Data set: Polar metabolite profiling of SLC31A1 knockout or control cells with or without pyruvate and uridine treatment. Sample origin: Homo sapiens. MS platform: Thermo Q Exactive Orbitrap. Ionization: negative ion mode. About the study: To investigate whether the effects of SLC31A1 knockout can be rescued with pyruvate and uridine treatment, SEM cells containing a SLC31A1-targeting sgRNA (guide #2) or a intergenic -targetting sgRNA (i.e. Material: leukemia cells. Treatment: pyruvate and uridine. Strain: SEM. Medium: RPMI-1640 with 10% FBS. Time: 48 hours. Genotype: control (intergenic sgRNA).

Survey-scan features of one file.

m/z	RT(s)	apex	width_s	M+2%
124.040	607	8.2e4	17	-
342.077	608	3.5e5	26	-
438.024	608	8.5e4	11	-
197.977	609	1.7e5	9	-
455.085	609	1.0e5	14	-
134.025	609	7.5e4	20	-
189.041	610	8.5e4	12	-
94.030	610	8.5e4	17	-
275.125	610	8.0e4	9	-
347.041	610	7.9e4	9	-
459.002	610	7.8e4	13	-
198.061	610	7.5e4	8	-
337.089	610	7.5e4	17	-
205.035	612	1.3e5	17	-
232.046	612	1.2e5	15	-
150.002	612	1.0e5	36	-
172.958	612	1.0e5	29	-
262.057	613	1.4e5	10	-
399.057	613	1.3e5	16	-
337.042	615	7.2e5	12	-
431.084	615	4.2e5	22	-
302.052	615	2.5e5	35	-
385.026	615	1.9e5	14	-
387.042	615	1.5e5	15	-
407.009	615	1.5e5	12	-
286.919	615	1.2e5	16	-
287.041	615	8.5e4	17	-
129.056	615	7.6e4	21	-
284.041	615	7.3e4	41	-
103.004	616	9.3e5	12	-
86.025	616	3.0e5	15	-
172.025	616	2.9e5	18	-
369.032	616	2.4e5	13	-
153.990	616	1.4e5	6	-
105.023	616	1.2e5	9	-
178.008	616	1.2e5	14	-
355.016	616	1.1e5	14	-
411.078	616	8.4e4	20	-
362.006	618	3.3e5	13	-
364.005	618	1.7e5	11	-
120.999	618	9.5e4	38	-
107.999	618	8.7e4	17	-
527.069	618	8.5e4	18	-
197.912	618	8.3e4	39	-
153.019	619	1.3e5	42	-
463.074	619	1.2e5	12	-
166.054	619	8.1e4	26	-
229.012	619	8.1e4	14	-
363.002	620	1.1e6	16	-
395.028	620	1.0e6	15	4
127.004	621	1.2e6	9	-
377.017	621	8.3e5	16	-
88.988	621	6.2e5	87	-
407.084	621	5.9e5	33	-
394.032	621	3.1e5	17	-
198.986	621	2.5e5	36	-
376.021	621	2.1e5	15	-
459.078	621	1.4e5	20	-
304.992	621	1.3e5	3	-
114.020	621	1.2e5	41	-
161.036	621	1.0e5	41	-
123.056	621	9.9e4	50	-
365.036	621	8.9e4	17	-
198.004	621	7.9e4	11	-
322.045	622	7.9e5	9	-
309.047	622	1.6e5	23	-
78.959	622	6.8e5	9	-
71.014	622	4.5e5	15	-
350.038	622	9.3e4	11	-
224.981	622	8.8e4	11	-
271.046	622	7.9e4	20	-
349.041	622	7.5e4	12	-
319.012	623	6.5e5	9	-
261.949	623	5.4e5	20	11
333.028	623	1.9e5	9	-
318.016	623	1.3e5	9	-
356.063	623	8.1e4	12	-
295.067	624	4.6e5	24	-
333.060	624	2.2e5	11	-
243.062	624	1.8e5	12	-
259.023	624	1.5e5	15	-
194.947	624	1.3e5	12	-
168.984	624	1.1e5	47	-
133.055	624	9.4e4	11	-
307.007	624	9.0e4	11	-
437.075	624	7.7e4	9	-
259.046	625	2.1e5	18	-
275.022	625	1.9e5	6	-
176.936	625	1.4e5	12	-
170.010	625	9.9e4	24	-
247.027	625	9.5e4	10	-
288.997	625	8.9e4	11	-
408.048	625	7.8e4	6	-
108.992	625	7.8e4	9	-
461.057	627	5.6e5	12	-
273.073	627	4.7e5	12	-
465.090	627	1.3e5	11	-
349.023	627	1.3e6	13	-
303.036	627	7.7e5	13	13
345.058	627	3.8e5	12	-
